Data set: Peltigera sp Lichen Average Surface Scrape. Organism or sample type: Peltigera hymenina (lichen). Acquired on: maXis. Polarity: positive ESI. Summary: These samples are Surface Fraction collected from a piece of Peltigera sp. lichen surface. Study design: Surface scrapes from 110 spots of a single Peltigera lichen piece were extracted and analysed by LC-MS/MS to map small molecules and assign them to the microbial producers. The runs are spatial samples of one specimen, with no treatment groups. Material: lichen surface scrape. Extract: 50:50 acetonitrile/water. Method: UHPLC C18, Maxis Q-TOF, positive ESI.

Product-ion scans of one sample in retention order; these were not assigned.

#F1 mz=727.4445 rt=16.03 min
LARGE (above 50% of base peak) at m/z 727.4539.
MEDIUM (10-50%) at m/z 301.1417	226.9520.
SMALL (below 10%) at m/z 724.5329	686.5043	686.4403	685.4364	682.2399	679.7313	464.2578	455.3041	375.3177	334.1769	303.1437	302.1440	149.0887	147.1098	146.9843.

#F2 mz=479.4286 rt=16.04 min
LARGE (above 50% of base peak) at m/z 479.4350.
MEDIUM (10-50%) at m/z 477.4194	463.4256	462.4256	461.4216	423.3699	422.3692	421.3629	225.1369	125.1066.
SMALL (below 10%) at m/z 461.2051	450.8769	447.7549	421.3003	385.2452	332.2844	277.1902	268.2698.

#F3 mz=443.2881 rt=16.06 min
LARGE (above 50% of base peak) at m/z 441.2886.
MEDIUM (10-50%) at m/z 441.7705	440.3475	433.2653	425.3187	423.3630	422.4094	402.8785	393.0122	390.9789	384.2898	375.3011	359.1320	337.1717	258.2054	240.9086	173.0728	145.0846.

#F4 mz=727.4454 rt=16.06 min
LARGE (above 50% of base peak) at m/z 685.4385.
MEDIUM (10-50%) at m/z 721.6716	691.6473	686.4371	685.2188	590.6496	558.1631	419.1880	376.2981	348.2955	338.1446	328.3204	302.1442	301.1434	297.2496	271.1666	205.0756	146.9967.

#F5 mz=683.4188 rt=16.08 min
LARGE (above 50% of base peak) at m/z 664.8813	647.0351	613.3963	596.3716	584.9270	525.4637	451.3180	434.8661	430.1805	402.2358	348.1880	266.2436	265.1859	255.9717	231.1245	230.8916	202.0882	193.1521.

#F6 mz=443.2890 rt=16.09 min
LARGE (above 50% of base peak) at m/z 441.7666	441.2985.
MEDIUM (10-50%) at m/z 425.2846	409.2357	403.2064	385.2231	383.2801	378.1693	375.3251	362.3303	358.1409	323.2302	306.3415	231.9877	231.1245	214.0008	213.1137	125.1373.

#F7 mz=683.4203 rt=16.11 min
LARGE (above 50% of base peak) at m/z 641.4316	623.2988	598.3116	585.4316	550.1414	546.5014	476.3615	434.8987	421.2341	391.1949	387.4053	316.1940	274.2659	226.9494	205.1609	157.0818	135.1161	129.9879.

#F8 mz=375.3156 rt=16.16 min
LARGE (above 50% of base peak) at m/z 305.1544	264.9263	250.1708	228.1443	184.8938	142.0747.
MEDIUM (10-50%) at m/z 373.3654	360.0866	329.9668	328.8217	327.8443	307.9317	306.1530	211.1422	157.0993	150.0895	125.1349	98.9742.

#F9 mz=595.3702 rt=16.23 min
LARGE (above 50% of base peak) at m/z 509.2690	487.0988	395.2639	248.7341	127.0423.
MEDIUM (10-50%) at m/z 591.0116	570.5597	556.3018	539.3408	436.2984	361.1787	319.2129	313.2879	273.1044	210.0301	175.0867	173.0751	155.0677.

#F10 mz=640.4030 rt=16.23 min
LARGE (above 50% of base peak) at m/z 640.4095.
MEDIUM (10-50%) at m/z 637.5961	637.5609	637.5005	637.3873	489.2271	452.2436	371.1801	362.9322	362.2462	311.7397	294.9324	284.1562	263.1345	233.1771	225.1837	141.1273	111.9850.

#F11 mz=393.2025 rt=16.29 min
LARGE (above 50% of base peak) at m/z 376.3109	375.3040	250.1712	249.1638.
MEDIUM (10-50%) at m/z 391.6798	377.3193	363.3197	335.2668	305.2316	290.2043	290.0483	280.1548	252.1963	251.1894	205.2039	178.0120	167.0566	90.8667.

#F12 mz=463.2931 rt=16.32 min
LARGE (above 50% of base peak) at m/z 438.7336	431.4228	410.0363	375.8998	343.0181	338.1622	315.3484	308.7596	261.1235	245.1527	209.8915	200.0922	199.0968	191.0688	186.0837	183.0982	127.0331	96.0535.

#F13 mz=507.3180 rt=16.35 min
LARGE (above 50% of base peak) at m/z 492.1192	425.6916	424.8338	421.2305	306.1249	301.9050	247.8151	247.1482	233.1680	200.1035	199.0912	183.0982	163.1460	155.0701	150.0235	127.0389	111.0518	107.9672.

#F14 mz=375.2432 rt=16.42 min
LARGE (above 50% of base peak) at m/z 373.1998	373.1652	373.1191	359.2711	348.7298	335.2188	335.1861	331.2187	316.2647	308.8997	305.1534	260.8922	250.1770	235.1508	228.0420	205.1665	177.1655	137.0594.

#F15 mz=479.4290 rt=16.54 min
LARGE (above 50% of base peak) at m/z 461.4256.
MEDIUM (10-50%) at m/z 463.4284	462.4247	460.0181	436.9803	424.3822	423.3713	422.3570	421.3577	421.3495	342.1377	322.0032	227.1550	225.1451	195.0149	185.0452	135.1160	125.1067.

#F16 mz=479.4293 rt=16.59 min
LARGE (above 50% of base peak) at m/z 462.4397	461.4273.
MEDIUM (10-50%) at m/z 477.7527	477.4272	477.3656	464.4331	463.4261	442.3074	433.8867	421.3617	325.0394	321.3339	225.1390	199.0128	167.0616	166.0495	99.0673	97.1001.

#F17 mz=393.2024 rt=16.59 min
LARGE (above 50% of base peak) at m/z 391.2226	379.3271	372.9271	312.9852	201.1581	149.0282.
MEDIUM (10-50%) at m/z 391.3683	391.3039	391.2620	390.3153	376.8463	349.1836	347.2449	331.1899	329.2503	323.0939	245.2247	194.1156.

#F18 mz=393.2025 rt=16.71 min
LARGE (above 50% of base peak) at m/z 393.2072.
SMALL (below 10%) at m/z 391.3087	391.2379	390.3093	375.2942	350.9931	337.8439	329.2343	328.7960	320.0383	317.2741	297.2405	287.8857	237.9792	124.9722.

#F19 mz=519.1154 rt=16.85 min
LARGE (above 50% of base peak) at m/z 517.3713	187.0370.
MEDIUM (10-50%) at m/z 355.0786	337.0724	205.0434	189.0426	188.0389	174.0233	173.0201.
SMALL (below 10%) at m/z 517.2242	498.9297	481.3619	443.0595	401.8684	206.0486	191.0334	164.8796	156.1529.

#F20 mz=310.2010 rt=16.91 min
LARGE (above 50% of base peak) at m/z 308.1682	292.1023	281.2482	265.2892	250.0323	195.0317	193.9464	188.9701	181.0197	165.0507	141.0659	140.8744	135.0513	133.1016	115.8577	112.1220	111.0770	101.0562.

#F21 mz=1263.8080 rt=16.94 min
LARGE (above 50% of base peak) at m/z 519.1263	187.0362.
MEDIUM (10-50%) at m/z 1016.2650	1015.2665	520.1292	356.0819	337.0658	165.0507.
SMALL (below 10%) at m/z 1016.3126	779.0375	767.6754	563.0879	524.2819	521.1590	338.0667	302.2477	93.9276	59.9445.

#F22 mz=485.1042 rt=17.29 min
LARGE (above 50% of base peak) at m/z 485.1105.
SMALL (below 10%) at m/z 482.7961	482.2685	473.7979	445.2746	438.4050	408.6960	359.2224	349.1843	311.1675	292.0991	247.2111	240.2325	226.9455	135.1151	130.9998	109.1016	65.9369.

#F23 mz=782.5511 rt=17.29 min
LARGE (above 50% of base peak) at m/z 184.0729.
MEDIUM (10-50%) at m/z 780.5423	779.5106	118.8634.
SMALL (below 10%) at m/z 741.0103	600.5048	576.4994	541.0159	523.4804	476.4052	339.2360	313.2671	249.1834	227.9581	158.9660	146.9798	139.1060	125.0014.

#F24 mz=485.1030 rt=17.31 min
LARGE (above 50% of base peak) at m/z 483.3636	483.2827	483.1323	482.7932	482.2884	475.7715	472.8369	465.3612	447.3633	406.8153	397.3726	341.2054	329.9743	285.0498	162.1107	149.0648	135.1186	129.0164.

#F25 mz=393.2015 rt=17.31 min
LARGE (above 50% of base peak) at m/z 390.2945	364.2155	324.2042	323.1940	318.2328	290.2992	248.0914	193.1437	191.1380	187.9757	186.1383	173.9774	173.0991	159.1217	149.0240	131.1662	130.0721	125.1305.

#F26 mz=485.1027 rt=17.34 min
LARGE (above 50% of base peak) at m/z 483.3794	482.2961	465.3709	445.2878	396.4211	357.3498	210.0392	165.0126.
MEDIUM (10-50%) at m/z 482.4897	447.3646	434.4721	407.4300	407.3692	378.2778	280.7149	204.1846	134.0680	129.9867.

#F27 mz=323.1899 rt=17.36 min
LARGE (above 50% of base peak) at m/z 321.2043	321.1298	320.9541	285.2758	204.1045	77.0648.
MEDIUM (10-50%) at m/z 320.8365	303.1478	298.8315	279.2422	268.0452	261.2362	241.0287	235.2728	213.1162	193.1240	149.0232	145.1107.

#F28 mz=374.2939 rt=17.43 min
LARGE (above 50% of base peak) at m/z 372.2695	372.1644	333.0537	305.1577	226.9520	225.1655	217.0782	181.1239	147.0639	145.0195	112.9009	103.9882	47.9370.
MEDIUM (10-50%) at m/z 356.0808	321.9137	312.3265	233.0887	180.1369.

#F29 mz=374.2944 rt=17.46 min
LARGE (above 50% of base peak) at m/z 372.1563	356.0822	336.1736	332.0590	305.2232	305.1525	304.1878	268.9884	259.7388	221.7942	217.0828	214.0524	155.0997	129.0567	121.0692	115.9238.

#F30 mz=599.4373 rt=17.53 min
LARGE (above 50% of base peak) at m/z 597.6874	597.3792	597.3469	584.1471	536.1092	520.9411	445.1558	437.3906	422.7109	275.1626	226.9495	205.0750	173.0828	164.0368	160.8608.
MEDIUM (10-50%) at m/z 404.9134	379.2758	102.9011.

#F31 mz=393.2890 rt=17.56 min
LARGE (above 50% of base peak) at m/z 391.1910	388.0873	375.3130	372.2893	353.1371	335.0842	332.7419	332.1685	323.8831	281.1702	259.9383	251.1540	229.1887	197.2226	184.9776	167.0383	149.0203	121.1002.

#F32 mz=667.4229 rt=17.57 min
LARGE (above 50% of base peak) at m/z 599.4470.
MEDIUM (10-50%) at m/z 665.6041	663.4668	601.4537	600.4568.
SMALL (below 10%) at m/z 642.0720	635.7582	626.6973	623.4429	621.4213	532.4896	529.3893	496.2698	383.3146	329.2460	311.2832	250.1676	239.9609.

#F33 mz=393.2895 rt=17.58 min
LARGE (above 50% of base peak) at m/z 391.3177	375.3108	362.1372	356.3691	333.1093	283.6873	279.2363	220.2535	175.1161	174.1193	165.0817	158.9737	152.0198	149.0212.
MEDIUM (10-50%) at m/z 376.9512	376.0167	283.7410	216.2663.

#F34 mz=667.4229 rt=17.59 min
LARGE (above 50% of base peak) at m/z 599.4490.
MEDIUM (10-50%) at m/z 622.4084	621.4378	600.4515	237.1179.
SMALL (below 10%) at m/z 664.4611	664.4249	598.8337	572.2881	442.3401	375.3300	362.6525	316.0637	311.2659	207.0214	181.9988	172.1055	159.0113.

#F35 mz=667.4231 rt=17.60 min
LARGE (above 50% of base peak) at m/z 599.4484.
MEDIUM (10-50%) at m/z 621.4284	600.4544.
SMALL (below 10%) at m/z 663.5518	642.4202	624.4324	623.4522	601.4525	531.1815	512.9731	495.2418	437.4148	437.1680	363.9645	275.1764	205.0640	205.0412	115.0844.

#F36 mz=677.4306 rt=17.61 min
LARGE (above 50% of base peak) at m/z 675.4170	657.6398	639.1000	636.3908	633.3776	630.3899	597.4843	553.6857	369.2425	311.2573	309.2744	308.3020	291.0216	282.2706	245.0720	187.0543	174.0796	109.0994.

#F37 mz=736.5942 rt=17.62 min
LARGE (above 50% of base peak) at m/z 599.4492.
MEDIUM (10-50%) at m/z 601.4604	600.4526	474.3862	474.3632	393.2934	236.1485.
SMALL (below 10%) at m/z 622.4396	603.4002	501.4087	498.3778	475.3777	380.3200	365.1419	299.7063	192.9223	148.0870	142.0913.

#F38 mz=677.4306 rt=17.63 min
LARGE (above 50% of base peak) at m/z 677.4407.
MEDIUM (10-50%) at m/z 675.4650	675.2721	663.4866	633.9279	633.3850	535.4590	494.5333	336.9229	312.2606	265.9607	263.1317	187.0290	184.0692	149.0282.
SMALL (below 10%) at m/z 414.1174	363.2097	221.0857.

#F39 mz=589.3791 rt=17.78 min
LARGE (above 50% of base peak) at m/z 586.8232	545.2170	394.2353	375.2206	317.1781	257.2717	204.1042	195.0098	173.1273	173.0832.
MEDIUM (10-50%) at m/z 571.4388	569.0386	556.3433	555.3464	553.4458	523.3471	333.2789	265.9537.

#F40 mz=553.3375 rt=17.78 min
LARGE (above 50% of base peak) at m/z 551.7100	551.6316	550.6337	541.3387	483.8179	451.8029	451.2108	399.7316	356.2739	355.9847	213.9332	147.1122	140.1145	102.0690.
MEDIUM (10-50%) at m/z 402.2540	363.3072	169.9341	109.1013.

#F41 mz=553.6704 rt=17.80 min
LARGE (above 50% of base peak) at m/z 551.6191	550.6275	550.3646	545.4914	538.0052	513.3104	505.1988	472.3510	461.4404	437.9708	425.3095	421.8481	336.9297	242.0586	226.9497	133.0991	133.0830	125.1324.

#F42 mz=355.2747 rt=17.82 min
LARGE (above 50% of base peak) at m/z 353.2639.
MEDIUM (10-50%) at m/z 339.3679	336.3059	328.8470	317.2867	316.1729	315.1568	296.2878	293.1204	289.1403	271.1009	269.9944	242.0931	209.1111	184.9750	149.1376	142.9420	140.9690.

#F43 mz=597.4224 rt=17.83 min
LARGE (above 50% of base peak) at m/z 553.6786	435.3760	311.3008	239.7914	226.9463	168.1025.
MEDIUM (10-50%) at m/z 525.1255	501.4311	491.3914	451.9392	436.3819	403.3458	395.9531	367.9243	355.0585	340.3512	259.1176	226.2813.

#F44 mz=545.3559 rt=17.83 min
LARGE (above 50% of base peak) at m/z 543.4257	511.8060	507.3758	361.2774	339.9805	322.8578	281.7860	267.0428	251.1824	247.1703	225.1211	224.9151	205.1496	203.0965	200.1150	183.1146	173.0701	109.1015.

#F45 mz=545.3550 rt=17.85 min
LARGE (above 50% of base peak) at m/z 530.4519	507.3743	166.0904.
MEDIUM (10-50%) at m/z 543.3727	543.0773	514.9355	481.2782	427.3153	415.7794	403.8972	385.3785	315.0482	298.8935	236.1590	181.1589	177.0437	175.0841	163.9554.

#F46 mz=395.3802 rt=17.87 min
LARGE (above 50% of base peak) at m/z 393.2072.
MEDIUM (10-50%) at m/z 377.3802	360.3715.
SMALL (below 10%) at m/z 393.3132	347.7938	334.3412	333.3375	310.2761	288.0108	287.1164	283.2980	280.1244	231.0212	191.1844	161.1262	126.1320	111.0808	109.1013.

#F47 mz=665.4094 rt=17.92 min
LARGE (above 50% of base peak) at m/z 597.4335.
MEDIUM (10-50%) at m/z 619.4199	600.4531	599.4448	598.4378	383.1429.
SMALL (below 10%) at m/z 663.4615	663.3919	649.5024	521.4468	495.2664	394.8806	287.1335	141.0659	136.0668	134.0172	115.0813	76.8745.

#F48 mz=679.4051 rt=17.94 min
LARGE (above 50% of base peak) at m/z 679.4131.
MEDIUM (10-50%) at m/z 677.4446.
SMALL (below 10%) at m/z 676.6678	675.4689	663.4168	659.5060	538.6801	536.4835	523.9980	514.3025	513.3253	512.3478	511.3254	439.3293	391.7808	384.2143	236.9974	177.0831.

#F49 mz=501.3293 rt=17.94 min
LARGE (above 50% of base peak) at m/z 501.3368.
MEDIUM (10-50%) at m/z 499.3789	499.3337	226.9507.
SMALL (below 10%) at m/z 456.3109	442.2293	425.3730	403.3247	265.1621	259.2002	236.1555	188.1060	184.8901	158.9554	145.1416	137.1290	129.9854	106.9519.

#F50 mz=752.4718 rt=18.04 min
LARGE (above 50% of base peak) at m/z 750.6326	749.5251	709.3828	481.2901	133.1110	128.1250.
MEDIUM (10-50%) at m/z 734.5959	624.8512	588.4946	496.2951	482.2957	474.3786	463.2950	455.3949	323.0156	281.1753	232.9953	218.1108.

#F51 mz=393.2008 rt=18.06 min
LARGE (above 50% of base peak) at m/z 377.3218	280.7516	270.1976	223.1459	170.0749	163.1490	149.0236	141.0709	125.1331.
MEDIUM (10-50%) at m/z 391.2921	391.1996	325.2503	269.1857	209.1328	195.1072	182.1116	179.1744	133.9413.

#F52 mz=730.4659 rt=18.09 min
LARGE (above 50% of base peak) at m/z 727.9966	726.6265	686.4412	647.4600	604.3495	496.3811	479.2463	453.3962	422.9576	402.9944	329.2262	294.9320	243.1411	232.1301	217.1099	199.7690	184.0757	146.9823.

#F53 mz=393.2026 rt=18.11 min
LARGE (above 50% of base peak) at m/z 393.2067.
SMALL (below 10%) at m/z 355.1510	354.2626	313.9709	297.7583	271.2081	269.1471	249.1291	229.1548	223.2132	205.8193	196.1167	181.0942	173.1088	173.0721	145.1008	116.8836	86.0244.

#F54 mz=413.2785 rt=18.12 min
LARGE (above 50% of base peak) at m/z 411.3158	372.1575	371.1590	367.3391	362.1733	356.2809	349.1796	323.2502	277.9725	271.1950	254.1332	199.0346	166.9684	150.1402	125.1278	123.1188	121.0603	107.0877.

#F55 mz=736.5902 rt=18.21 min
LARGE (above 50% of base peak) at m/z 734.5978	599.4894	498.3755	474.3722	237.1541	236.1506	217.1039.
MEDIUM (10-50%) at m/z 734.4211	732.9939	612.8824	602.1244	475.3814	461.1965	457.3310	456.3705	364.2301	325.2079	123.8822.

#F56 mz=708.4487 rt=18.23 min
LARGE (above 50% of base peak) at m/z 706.5068	706.4690	705.9886.
MEDIUM (10-50%) at m/z 706.2791	705.5109	697.3577	695.5875	692.9182	621.4359	578.0907	561.4393	474.3603	396.6656	383.1660	326.2401	236.1527	185.0477	173.0717.

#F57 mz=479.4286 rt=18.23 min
LARGE (above 50% of base peak) at m/z 462.4258	461.4281	421.3595	321.3245.
MEDIUM (10-50%) at m/z 477.4229	477.3082	477.2561	461.0856	457.3281	423.3653	422.3570	329.2580	226.1536	225.1383	217.1083	187.1112	180.9767	125.1051.

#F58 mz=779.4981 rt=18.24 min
LARGE (above 50% of base peak) at m/z 779.5084.
MEDIUM (10-50%) at m/z 777.6320	759.5958	758.5869	708.4465	369.2649	184.0713	158.9631	97.0999.
SMALL (below 10%) at m/z 598.0527	523.3199	516.3723	494.9885	353.2263	325.2003	248.2381	215.1460	159.0836.

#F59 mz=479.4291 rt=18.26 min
LARGE (above 50% of base peak) at m/z 479.4347.
MEDIUM (10-50%) at m/z 462.4394	461.4215	439.3460	426.1674	423.3885	422.3682	421.3592	322.3248	321.3193	146.1144	101.0360.
SMALL (below 10%) at m/z 477.4309	463.4308	355.2188	338.6524	319.2514	186.1240.

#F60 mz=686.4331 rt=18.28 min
LARGE (above 50% of base peak) at m/z 684.4309	683.9467	675.4677	628.7842	627.1234	507.3516	481.2853	430.9060	416.2570	373.1946	331.1921	294.0262	266.2486	239.9661	178.1146	163.1429	133.0850	125.8813.
